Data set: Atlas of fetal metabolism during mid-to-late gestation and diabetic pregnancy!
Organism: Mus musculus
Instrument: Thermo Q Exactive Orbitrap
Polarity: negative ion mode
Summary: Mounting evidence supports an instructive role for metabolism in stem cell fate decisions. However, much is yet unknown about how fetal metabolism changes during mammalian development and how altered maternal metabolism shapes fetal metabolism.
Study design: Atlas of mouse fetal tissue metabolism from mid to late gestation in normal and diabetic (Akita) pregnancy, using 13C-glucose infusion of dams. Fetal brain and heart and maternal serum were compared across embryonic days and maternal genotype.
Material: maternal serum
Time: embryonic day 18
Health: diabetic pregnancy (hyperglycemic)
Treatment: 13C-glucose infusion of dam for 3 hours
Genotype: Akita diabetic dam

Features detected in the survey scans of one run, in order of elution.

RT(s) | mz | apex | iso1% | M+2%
548 | 238.9757 | 3.4e5 | 22 | 9
548 | 510.8590 | 3.0e5 | - | -
548 | 274.0242 | 2.3e5 | 30 | 21
548 | 133.0050 | 2.0e5 | - | -
548 | 608.8352 | 2.0e5 | - | -
548 | 288.0113 | 1.9e5 | - | -
548 | 277.0267 | 1.8e5 | - | -
548 | 278.0304 | 1.7e5 | - | -
548 | 129.9986 | 1.1e5 | - | -
548 | 385.9878 | 9.7e4 | - | -
548 | 237.9792 | 9.3e4 | - | -
548 | 119.0155 | 7.8e4 | - | -
548 | 336.9524 | 7.7e4 | - | -
548 | 601.9853 | 6.3e4 | - | -
548 | 236.9013 | 5.9e4 | - | -
548 | 184.9879 | 5.1e4 | - | -
548 | 730.7533 | 5.1e4 | - | -
548 | 295.0037 | 4.4e4 | - | -
548 | 434.9291 | 4.2e4 | - | -
548 | 526.8305 | 4.1e4 | - | -
548 | 184.9511 | 3.9e4 | - | -
548 | 705.9595 | 3.7e4 | - | -
548 | 224.0816 | 3.6e4 | - | -
548 | 802.9340 | 3.6e4 | - | -
548 | 414.8846 | 3.1e4 | - | -
551 | 314.9040 | 4.2e5 | - | -
551 | 118.0121 | 4.1e5 | - | -
551 | 510.9921 | 2.8e5 | 13 | -
551 | 134.0335 | 2.7e5 | - | -
551 | 132.9908 | 2.2e5 | - | -
551 | 134.0002 | 2.0e5 | - | -
551 | 133.0262 | 1.4e5 | - | -
551 | 137.0234 | 9.4e4 | - | -
551 | 632.7794 | 9.3e4 | - | -
551 | 136.0064 | 7.4e4 | - | -
551 | 115.0342 | 6.8e4 | - | -
551 | 504.0090 | 6.6e4 | - | -
551 | 428.8542 | 6.1e4 | - | -
551 | 136.0639 | 5.8e4 | - | -
551 | 115.0384 | 5.6e4 | - | -
551 | 146.0231 | 5.0e4 | - | -
551 | 115.0063 | 5.0e4 | - | -
551 | 406.0324 | 4.4e4 | - | -
551 | 458.8510 | 3.7e4 | - | -
551 | 728.7904 | 3.5e4 | - | -
554 | 132.9924 | 2.8e5 | - | -
554 | 133.0335 | 2.6e5 | - | -
554 | 133.0208 | 2.2e5 | - | -
554 | 134.0579 | 1.7e5 | - | -
554 | 133.0010 | 1.6e5 | - | -
554 | 134.0214 | 1.5e5 | - | -
554 | 135.0364 | 1.3e5 | - | -
554 | 115.0166 | 9.6e4 | - | -
554 | 114.9896 | 9.3e4 | - | -
554 | 135.0617 | 8.5e4 | - | -
554 | 534.8020 | 8.1e4 | - | -
554 | 252.9719 | 7.3e4 | - | -
554 | 308.9908 | 6.6e4 | - | -
554 | 352.8886 | 6.5e4 | - | -
554 | 505.9860 | 5.7e4 | - | -
554 | 607.9828 | 5.0e4 | - | -
554 | 630.8143 | 4.6e4 | - | -
554 | 267.0347 | 4.4e4 | - | -
554 | 346.9915 | 4.3e4 | - | -
554 | 434.8617 | 4.2e4 | - | -
554 | 350.9484 | 3.9e4 | - | -
554 | 351.1183 | 3.7e4 | - | -
554 | 154.9947 | 3.6e4 | - | -
554 | 308.9671 | 3.5e4 | - | -
557 | 133.0232 | 2.4e5 | - | -
557 | 349.0202 | 2.3e5 | 31 | -
557 | 348.0239 | 5.5e4 | - | -
557 | 532.8392 | 5.4e4 | - | -
557 | 413.0153 | 5.3e4 | - | -
557 | 467.0117 | 4.6e4 | - | -
557 | 503.1024 | 3.8e4 | - | -
557 | 232.9011 | 3.6e4 | - | -
557 | 601.0792 | 3.4e4 | - | -
557 | 312.9764 | 2.9e4 | - | -
557 | 276.9693 | 2.2e4 | - | -
560 | 335.1558 | 2.7e5 | 24 | 14
560 | 293.1343 | 2.2e5 | 26 | 19
560 | 133.0032 | 1.6e5 | - | -
560 | 469.0274 | 7.6e4 | - | -
560 | 310.1598 | 7.4e4 | - | -
560 | 299.1544 | 7.2e4 | - | -
560 | 135.0096 | 7.1e4 | - | -
560 | 402.9666 | 5.7e4 | - | -
560 | 187.1072 | 5.1e4 | - | -
560 | 244.9748 | 4.6e4 | - | -
560 | 391.1106 | 4.6e4 | - | -
560 | 182.9462 | 4.1e4 | - | -
560 | 182.9799 | 3.8e4 | - | -
560 | 316.9527 | 3.7e4 | - | -
560 | 433.1321 | 3.0e4 | - | -
560 | 296.1442 | 2.8e4 | - | -
560 | 238.1265 | 2.5e4 | - | -
560 | 591.9739 | 2.3e4 | - | -
560 | 552.8000 | 2.1e4 | - | -
563 | 304.9902 | 3.4e5 | 12 | -
